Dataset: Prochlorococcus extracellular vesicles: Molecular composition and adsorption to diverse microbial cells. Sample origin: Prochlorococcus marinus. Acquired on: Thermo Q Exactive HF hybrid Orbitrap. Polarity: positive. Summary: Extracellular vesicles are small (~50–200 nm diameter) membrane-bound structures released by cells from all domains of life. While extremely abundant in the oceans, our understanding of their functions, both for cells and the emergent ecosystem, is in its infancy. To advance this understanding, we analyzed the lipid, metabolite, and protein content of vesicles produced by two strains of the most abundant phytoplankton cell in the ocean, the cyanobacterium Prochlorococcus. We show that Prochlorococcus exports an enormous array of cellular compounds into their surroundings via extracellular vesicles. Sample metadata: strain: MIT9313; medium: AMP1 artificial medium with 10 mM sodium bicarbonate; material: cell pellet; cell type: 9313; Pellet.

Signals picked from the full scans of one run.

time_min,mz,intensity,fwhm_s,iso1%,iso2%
20.84,137.980,9.6e4,41,-,-
20.86,180.061,9.3e4,335,-,-
20.90,123.067,3.9e5,480,-,-
20.90,154.061,6.8e4,403,-,-
20.92,142.061,4.9e5,404,-,-
20.95,235.963,7.5e4,29,-,-
20.98,126.103,3.2e5,155,-,-
20.98,87.092,1.9e5,10,-,-
20.98,128.118,1.6e5,9,-,-
21.01,236.953,2.4e5,348,-,-
21.03,170.093,1.1e5,358,-,-
21.03,223.955,1.1e5,78,-,-
21.03,237.954,9.4e4,37,-,-
21.06,156.077,1.8e5,342,-,-
21.08,304.922,8.8e4,72,-,-
21.09,221.987,1.7e5,80,-,-
21.11,238.951,1.0e5,340,-,-
21.11,136.946,7.7e4,46,-,-
21.11,319.937,7.3e4,57,-,-
21.11,191.104,7.3e4,437,-,-
21.12,104.082,1.4e5,71,-,-
21.12,384.872,7.7e4,26,42,43
21.14,219.989,5.5e5,86,26,-
21.16,202.918,2.4e5,30,-,-
21.16,302.925,2.1e5,72,-,-
21.16,303.926,8.6e4,72,-,-
21.17,222.921,9.7e4,68,-,-
21.17,289.958,9.1e4,79,-,-
21.19,160.902,6.7e4,28,-,-
21.22,242.910,1.8e5,33,-,-
21.22,300.903,1.4e5,72,-,-
21.30,366.874,1.1e5,67,-,-
21.36,288.924,7.8e4,72,-,-
21.38,286.924,1.6e5,68,-,-
21.38,432.846,8.2e4,64,-,-
21.49,350.899,3.6e5,63,-,-
21.49,498.818,6.8e4,60,-,-
21.52,392.855,6.9e4,64,-,-
21.55,284.927,5.7e5,67,-,-
21.55,351.900,1.0e5,65,-,-
21.58,87.092,2.3e5,4,-,-
21.63,176.093,4.6e5,413,-,-
21.63,244.902,8.9e4,65,-,-
21.64,114.092,8.4e5,745,-,-
21.64,163.133,2.0e5,219,-,-
21.64,120.056,8.4e4,310,-,-
21.66,180.160,7.3e4,146,-,-
21.67,156.088,9.1e4,50,-,-
21.72,129.077,1.9e5,410,-,-
21.77,102.075,7.4e4,106,-,-
21.78,91.051,8.5e4,208,-,-
21.78,165.077,7.9e4,139,-,-
21.80,150.066,8.8e4,358,-,-
21.82,150.103,1.6e5,148,-,-
21.83,87.056,6.1e5,334,-,-
21.83,137.082,5.4e5,417,-,-
21.83,144.077,3.0e5,332,-,-
21.83,138.103,2.1e5,297,-,-
21.83,96.056,2.1e5,417,-,-
21.83,202.180,1.4e5,33,-,-
21.85,141.085,9.0e4,165,-,-
21.85,369.898,7.0e4,66,-,-
21.86,434.869,9.3e4,61,-,-
21.86,100.040,7.2e4,240,-,-
21.88,111.067,2.6e5,407,-,-
21.88,115.087,2.2e5,421,-,-
21.88,115.051,1.2e5,320,-,-
21.88,85.051,6.8e4,219,-,-
21.91,261.946,1.4e5,79,-,-
21.93,260.912,1.5e5,67,-,-
21.94,218.955,3.3e5,71,-,-
21.94,244.935,2.0e5,71,-,-
21.94,352.896,1.0e5,60,-,-
21.96,370.894,7.8e4,44,-,-
21.97,368.897,1.7e5,66,-,-
22.04,285.961,1.2e5,68,-,-
22.07,154.990,1.4e5,32,-,-
22.07,196.017,8.8e4,32,-,-
22.08,108.056,1.9e5,350,-,-
22.08,105.066,1.5e5,148,-,-
22.08,220.953,1.0e5,72,-,-
22.08,219.956,9.9e4,72,-,-
22.08,150.051,9.7e4,469,-,-
22.10,285.928,1.5e5,67,-,-
22.13,416.871,2.8e5,58,28,28
22.16,165.071,4.2e5,66,-,-
22.16,114.067,3.4e5,415,-,-
22.16,89.072,2.2e5,158,-,-
22.16,482.843,1.6e5,55,28,27
22.16,101.035,8.3e4,204,-,-
22.18,100.051,4.8e5,350,-,-
22.18,149.082,3.5e5,349,-,-
22.18,654.779,1.5e5,8,35,41
22.18,548.815,1.3e5,7,31,-
22.18,123.075,1.1e5,490,-,-
22.18,165.064,9.5e4,10,-,-
22.18,588.807,8.4e4,9,-,-
22.18,522.835,7.6e4,8,-,-
22.18,632.784,6.9e4,55,-,-
22.19,128.082,3.8e5,369,-,-
22.19,182.092,8.9e4,244,-,-
22.19,164.093,8.7e4,69,-,-
22.21,137.984,5.2e5,71,-,-
22.21,168.077,1.4e5,319,-,-
22.21,720.753,8.7e4,6,-,-
22.21,614.795,8.6e4,5,-,-
22.22,141.077,1.2e5,327,-,-
22.24,102.067,4.1e5,274,-,-
22.24,177.976,2.3e5,12,-,-
22.24,179.010,2.1e5,22,-,-
22.24,134.071,2.0e5,410,-,-
22.24,150.001,1.0e5,69,-,-
22.24,165.114,9.6e4,155,-,-
22.24,146.926,8.5e4,11,-,-
22.24,188.960,7.5e4,10,-,-
22.24,191.028,7.3e4,18,-,-
22.25,203.956,5.9e5,14,-,-
22.25,87.092,3.0e5,7,-,-
22.25,136.950,2.9e5,15,-,-
22.25,128.118,2.2e5,5,-,-
22.25,179.093,1.7e5,311,-,-
22.25,742.745,1.3e5,6,-,-
22.25,142.948,1.0e5,17,-,-
22.25,153.113,1.0e5,8,-,-
22.25,102.034,9.0e4,70,-,-
22.25,125.090,8.2e4,142,-,-
22.25,204.923,7.8e4,8,-,-
22.27,160.965,7.7e5,12,15,-
22.27,268.893,6.2e5,19,-,-
22.27,250.892,2.7e5,13,-,-
22.27,184.920,2.5e5,9,-,-
22.27,148.967,2.2e5,13,-,-
22.27,164.930,1.9e5,9,-,-
22.27,167.093,1.7e5,370,-,-
22.27,162.929,1.6e5,11,-,-
22.27,99.067,1.4e5,420,-,-
22.27,155.093,1.2e5,268,-,-
22.27,312.892,8.5e4,9,-,-
22.27,139.061,7.7e4,231,-,-
22.27,229.968,7.5e4,5,-,-
22.27,153.102,6.9e4,151,-,-
22.27,96.958,6.8e4,29,-,-
22.28,182.140,2.2e5,11,-,-
22.28,243.948,1.6e5,13,-,-
22.28,215.973,1.1e5,9,-,-
22.28,94.547,8.5e4,15,-,-
22.28,201.991,8.3e4,9,-,-
22.28,230.917,7.6e4,5,-,-
22.30,126.066,6.8e5,305,-,-
22.30,530.814,5.0e5,11,-,-
22.30,214.939,3.3e5,15,-,-
22.30,360.877,2.8e5,18,-,-
22.30,148.087,2.1e5,271,-,-
22.30,334.874,1.5e5,5,-,-
22.30,356.856,1.5e5,8,-,-
22.30,294.924,8.9e4,5,-,-
22.30,268.926,8.9e4,5,-,-
22.31,227.970,5.4e5,10,-,-
22.31,252.916,3.4e5,8,-,-
22.31,242.914,3.1e5,12,-,-
22.31,129.332,1.5e5,8,-,-
22.31,98.080,1.3e5,36,-,-
22.31,440.828,9.1e4,7,-,-
22.31,266.897,9.1e4,14,-,-
22.31,253.924,9.1e4,6,-,-
22.33,308.886,6.1e5,18,-,-
22.33,290.884,3.3e5,13,-,-
22.33,454.842,2.2e5,11,-,-
22.33,334.898,2.0e5,7,-,-
22.33,177.114,1.2e5,163,-,-
22.34,504.836,7.6e5,23,18,-
22.34,372.893,6.8e5,20,-,-
22.34,266.929,5.3e5,14,-,-
22.34,571.811,2.1e5,16,-,-
22.34,348.878,1.8e5,12,-,-
22.34,190.954,1.2e5,5,-,-
22.34,352.875,1.2e5,10,-,-
22.36,254.932,5.5e5,48,-,-
22.36,546.794,2.7e5,18,-,-
22.36,292.876,2.6e5,23,-,-
22.36,139.087,2.4e5,123,-,-
22.36,162.962,1.4e5,13,-,-
22.36,186.912,1.3e5,12,-,-
22.36,396.848,1.3e5,10,-,-
22.37,374.857,3.9e5,24,-,-
22.37,532.814,1.6e5,9,-,-
22.37,178.098,1.3e5,175,-,-
22.39,234.077,3.7e5,22,-,-
22.39,438.865,3.5e5,15,-,-
22.39,586.786,2.1e5,25,-,-
22.39,111.075,1.7e5,5,-,-
22.39,480.822,1.7e5,22,-,-
22.39,576.297,8.1e4,6,-,-
22.39,319.895,7.6e4,7,-,-
22.40,544.829,4.3e5,19,-,-
22.40,466.842,3.6e5,18,-,-
22.40,84.056,3.0e5,161,-,-
22.40,94.546,2.3e5,8,-,-
22.40,332.869,2.0e5,13,-,-
22.40,621.856,1.9e5,5,-,-
